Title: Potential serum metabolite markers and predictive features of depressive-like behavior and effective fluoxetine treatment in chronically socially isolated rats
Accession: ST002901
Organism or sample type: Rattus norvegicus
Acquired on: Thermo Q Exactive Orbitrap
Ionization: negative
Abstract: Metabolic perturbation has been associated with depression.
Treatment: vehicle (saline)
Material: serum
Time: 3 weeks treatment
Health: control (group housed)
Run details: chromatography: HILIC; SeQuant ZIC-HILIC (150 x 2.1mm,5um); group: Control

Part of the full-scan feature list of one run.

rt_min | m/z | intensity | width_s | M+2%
11.08 | 98.9500 | 1.4e5 | 23 | -
11.08 | 315.0933 | 7.7e4 | 20 | -
11.08 | 146.9397 | 6.9e4 | 29 | -
11.08 | 100.9470 | 6.2e4 | 20 | -
11.08 | 245.1142 | 4.4e4 | 10 | -
11.08 | 217.0300 | 4.4e4 | 16 | -
11.08 | 245.0527 | 3.6e4 | 20 | -
11.08 | 242.0519 | 3.6e4 | 16 | -
11.08 | 140.0365 | 2.5e4 | 23 | -
11.13 | 190.9292 | 1.9e5 | 29 | -
11.13 | 289.9732 | 9.2e4 | 16 | -
11.13 | 66.0097 | 9.0e4 | 26 | -
11.13 | 221.0127 | 8.7e4 | 16 | -
11.13 | 196.0733 | 7.1e4 | 16 | -
11.13 | 145.0628 | 4.8e4 | 13 | -
11.13 | 157.0375 | 1.7e4 | 23 | -
11.13 | 89.0085 | 1.6e4 | 59 | -
11.19 | 286.9777 | 5.0e5 | 10 | -
11.19 | 207.9692 | 2.2e5 | 10 | -
11.19 | 134.8958 | 1.0e5 | 10 | -
11.19 | 159.0784 | 7.9e4 | 13 | -
11.19 | 115.0049 | 6.4e4 | 13 | -
11.19 | 73.0296 | 4.4e4 | 43 | -
11.19 | 175.0255 | 4.3e4 | 10 | -
11.19 | 201.9582 | 3.7e4 | 20 | -
11.19 | 104.0445 | 3.4e4 | 56 | -
11.19 | 229.9526 | 2.5e4 | 16 | -
11.19 | 89.0363 | 2.5e4 | 43 | -
11.24 | 147.0310 | 4.9e5 | 13 | -
11.24 | 61.9882 | 4.1e5 | 23 | -
11.24 | 126.9371 | 3.5e5 | 33 | -
11.24 | 89.0226 | 2.8e5 | 29 | -
11.24 | 131.0725 | 1.2e5 | 163 | -
11.24 | 230.9970 | 7.5e4 | 13 | -
11.24 | 89.0022 | 7.5e4 | 36 | -
11.24 | 139.0048 | 3.0e4 | 26 | -
11.24 | 110.0261 | 2.5e4 | 53 | -
11.35 | 112.9935 | 3.7e5 | 23 | -
11.35 | 248.9471 | 2.8e5 | 36 | -
11.35 | 104.9550 | 2.0e5 | 39 | -
11.40 | 292.9867 | 4.6e5 | 39 | -
11.40 | 182.9779 | 4.2e5 | 36 | -
11.40 | 84.9912 | 3.7e5 | 16 | -
11.40 | 127.0025 | 3.5e5 | 46 | -
11.40 | 309.0680 | 2.9e5 | 13 | -
11.40 | 377.0553 | 2.9e5 | 13 | -
11.40 | 91.9742 | 2.9e5 | 23 | -
11.40 | 564.9366 | 2.4e5 | 36 | -
11.40 | 306.9190 | 2.3e5 | 26 | -
11.40 | 100.9346 | 1.9e5 | 49 | -
11.40 | 445.0430 | 1.9e5 | 13 | -
11.40 | 692.3827 | 1.6e5 | 26 | -
11.40 | 194.9892 | 1.6e5 | 36 | -
11.40 | 62.2412 | 1.6e5 | 36 | -
11.40 | 113.2338 | 1.3e5 | 29 | -
11.40 | 154.9973 | 1.2e5 | 36 | -
11.40 | 659.8935 | 1.1e5 | 23 | -
11.40 | 170.9451 | 9.5e4 | 39 | -
11.46 | 80.5442 | 5.0e5 | 13 | -
11.46 | 112.9807 | 3.6e5 | 20 | -
11.46 | 88.0986 | 2.4e5 | 16 | -
11.46 | 698.3887 | 1.4e5 | 29 | -
11.46 | 308.9161 | 8.6e4 | 36 | -
11.46 | 113.0120 | 7.7e4 | 36 | -
11.46 | 95.6532 | 6.5e4 | 13 | -
11.51 | 224.9997 | 3.9e5 | 39 | -
11.51 | 360.9741 | 3.8e5 | 39 | -
11.51 | 113.0003 | 2.4e5 | 23 | -
11.51 | 248.9714 | 2.4e5 | 26 | -
11.51 | 632.9239 | 2.1e5 | 33 | -
11.51 | 520.9506 | 1.9e5 | 29 | -
11.51 | 678.8993 | 1.8e5 | 23 | -
11.51 | 588.9464 | 1.8e5 | 26 | -
11.51 | 700.9115 | 1.8e5 | 33 | -
11.51 | 442.8940 | 1.5e5 | 33 | -
11.51 | 800.3702 | 1.5e5 | 20 | -
11.51 | 248.9778 | 1.4e5 | 33 | -
11.51 | 895.3420 | 1.3e5 | 16 | -
11.51 | 164.2243 | 9.2e4 | 29 | -
11.51 | 248.9398 | 8.9e4 | 26 | -
11.51 | 610.9108 | 8.3e4 | 33 | -
11.51 | 719.8588 | 8.1e4 | 33 | -
11.51 | 76.7658 | 6.7e4 | 26 | -
11.51 | 181.0388 | 6.1e4 | 46 | -
11.51 | 240.9291 | 5.9e4 | 49 | -
11.57 | 861.3498 | 5.3e5 | 23 | -
11.57 | 765.8742 | 5.3e5 | 23 | -
11.57 | 738.8882 | 5.0e5 | 26 | -
11.57 | 799.8678 | 4.9e5 | 23 | -
11.57 | 629.8993 | 4.8e5 | 23 | -
11.57 | 262.9760 | 4.0e5 | 29 | -
11.57 | 806.8758 | 3.4e5 | 26 | -
11.57 | 833.8610 | 3.3e5 | 26 | -
11.57 | 428.9614 | 3.2e5 | 39 | -
11.57 | 112.9788 | 2.8e5 | 36 | -
11.57 | 894.8415 | 2.6e5 | 20 | -
11.57 | 867.8558 | 2.3e5 | 23 | -
11.57 | 644.9045 | 2.0e5 | 20 | -
11.57 | 374.9065 | 2.0e5 | 26 | -
11.57 | 555.4062 | 1.8e5 | 29 | -
11.57 | 238.9320 | 1.7e5 | 39 | -
11.57 | 84.3216 | 1.7e5 | 13 | -
11.57 | 112.9960 | 1.7e5 | 26 | -
11.57 | 69.2124 | 1.7e5 | 13 | -
11.57 | 76.7670 | 1.6e5 | 23 | -
11.57 | 112.9727 | 1.5e5 | 33 | -
11.57 | 664.3952 | 1.4e5 | 23 | -
11.57 | 766.3758 | 1.4e5 | 26 | -
11.57 | 72.9885 | 1.4e5 | 29 | -
11.57 | 874.8640 | 1.1e5 | 23 | -
11.57 | 467.9413 | 1.1e5 | 23 | -
11.57 | 814.8757 | 1.1e5 | 29 | -
11.57 | 768.8996 | 1.0e5 | 33 | -
11.57 | 130.2307 | 1.0e5 | 29 | -
11.57 | 147.2276 | 9.9e4 | 26 | -
11.57 | 714.8444 | 8.4e4 | 33 | -
11.57 | 65.5466 | 7.3e4 | 29 | -
11.57 | 685.8645 | 6.9e4 | 33 | -
11.57 | 181.2212 | 6.7e4 | 23 | -
11.57 | 112.9705 | 6.2e4 | 29 | -
11.57 | 249.0654 | 6.0e4 | 23 | -
11.62 | 732.3827 | 2.4e5 | 23 | -
11.62 | 112.9947 | 1.9e5 | 36 | -
11.62 | 510.8807 | 1.5e5 | 36 | -
11.62 | 112.9746 | 1.4e5 | 39 | -
11.62 | 651.8712 | 1.2e5 | 29 | -
11.62 | 113.0019 | 1.2e5 | 39 | -
11.62 | 646.8573 | 1.1e5 | 26 | -
11.62 | 68.9953 | 1.1e5 | 33 | -
11.62 | 209.0672 | 9.6e4 | 69 | -
11.62 | 630.4010 | 8.8e4 | 26 | -
11.62 | 160.0229 | 5.8e4 | 36 | -
11.73 | 84.9912 | 3.6e5 | 26 | -
11.73 | 102.0572 | 3.0e5 | 10 | -
11.73 | 158.0161 | 1.3e5 | 39 | -
11.73 | 130.0885 | 1.1e5 | 62 | -
11.73 | 617.8774 | 6.7e4 | 26 | -
11.78 | 112.9557 | 2.4e5 | 36 | -
11.78 | 455.1019 | 2.2e5 | 13 | -
11.78 | 113.0198 | 1.9e5 | 23 | -
11.78 | 523.0883 | 1.3e5 | 10 | -
11.78 | 89.0028 | 7.2e4 | 62 | -
11.84 | 89.0221 | 2.6e5 | 10 | -
11.84 | 112.9973 | 1.2e5 | 49 | -
11.84 | 394.8904 | 9.1e4 | 23 | -
11.84 | 92.0076 | 8.5e4 | 72 | -
11.84 | 129.0206 | 6.2e4 | 79 | -
11.95 | 189.0889 | 3.0e5 | 20 | -
11.95 | 163.0259 | 5.3e4 | 26 | -
11.95 | 406.9816 | 4.6e4 | 13 | -
11.95 | 93.0100 | 3.9e4 | 232 | -
11.95 | 141.0205 | 2.9e4 | 59 | -
12.00 | 325.1250 | 5.0e5 | 13 | -
12.00 | 89.0222 | 2.7e5 | 20 | -
12.00 | 101.0730 | 2.1e5 | 10 | -
12.00 | 109.0420 | 2.0e5 | 10 | -
12.00 | 125.0368 | 2.0e5 | 10 | -
12.00 | 167.0446 | 1.9e5 | 13 | -
12.00 | 325.0629 | 1.6e5 | 13 | -
12.00 | 393.0506 | 8.8e4 | 13 | -
12.00 | 89.0475 | 7.2e4 | 42 | -
12.00 | 98.0256 | 6.7e4 | 16 | -
12.00 | 110.0260 | 5.5e4 | 10 | -
12.00 | 126.0321 | 3.7e4 | 503 | -
12.00 | 138.0208 | 3.6e4 | 92 | -
12.00 | 164.0728 | 3.0e4 | 29 | -
12.06 | 230.0394 | 2.6e5 | 10 | -
12.06 | 130.0521 | 5.8e4 | 96 | -
12.06 | 341.1087 | 3.8e4 | 23 | -
12.06 | 145.0899 | 3.0e4 | 23 | -
12.11 | 387.1144 | 4.8e5 | 13 | -
12.11 | 368.0010 | 8.0e4 | 13 | -
12.11 | 263.0382 | 6.2e4 | 29 | -
12.11 | 102.0288 | 3.0e4 | 62 | -
12.11 | 119.0555 | 2.2e4 | 53 | -
12.16 | 272.0862 | 3.0e5 | 13 | -
12.16 | 86.0001 | 2.0e5 | 29 | -
12.16 | 267.0209 | 1.8e5 | 10 | -
12.16 | 307.9976 | 1.6e5 | 13 | -
12.16 | 299.0970 | 1.0e5 | 13 | -
12.16 | 261.0225 | 8.3e4 | 33 | -
12.16 | 89.0477 | 7.3e4 | 23 | -
12.16 | 335.0082 | 6.6e4 | 10 | -
12.16 | 243.0597 | 5.6e4 | 10 | -
12.16 | 134.0008 | 1.7e4 | 73 | -
12.16 | 209.0558 | 1.2e4 | 33 | -
12.22 | 75.0090 | 4.8e5 | 16 | -
12.22 | 240.0104 | 4.0e5 | 13 | -
12.22 | 145.0993 | 4.0e5 | 13 | -
12.22 | 284.0985 | 3.5e5 | 13 | -
12.22 | 106.0407 | 3.0e5 | 13 | -
12.22 | 61.9883 | 2.6e5 | 20 | -
12.22 | 72.0092 | 1.9e5 | 13 | -
12.22 | 176.0305 | 1.9e5 | 13 | -
12.22 | 161.9949 | 1.3e5 | 13 | -
12.22 | 147.0309 | 1.3e5 | 13 | -
12.22 | 104.0415 | 1.2e5 | 10 | -
12.22 | 171.0420 | 1.1e5 | 10 | -
12.22 | 133.0517 | 9.7e4 | 13 | -
12.22 | 256.0916 | 8.8e4 | 10 | -
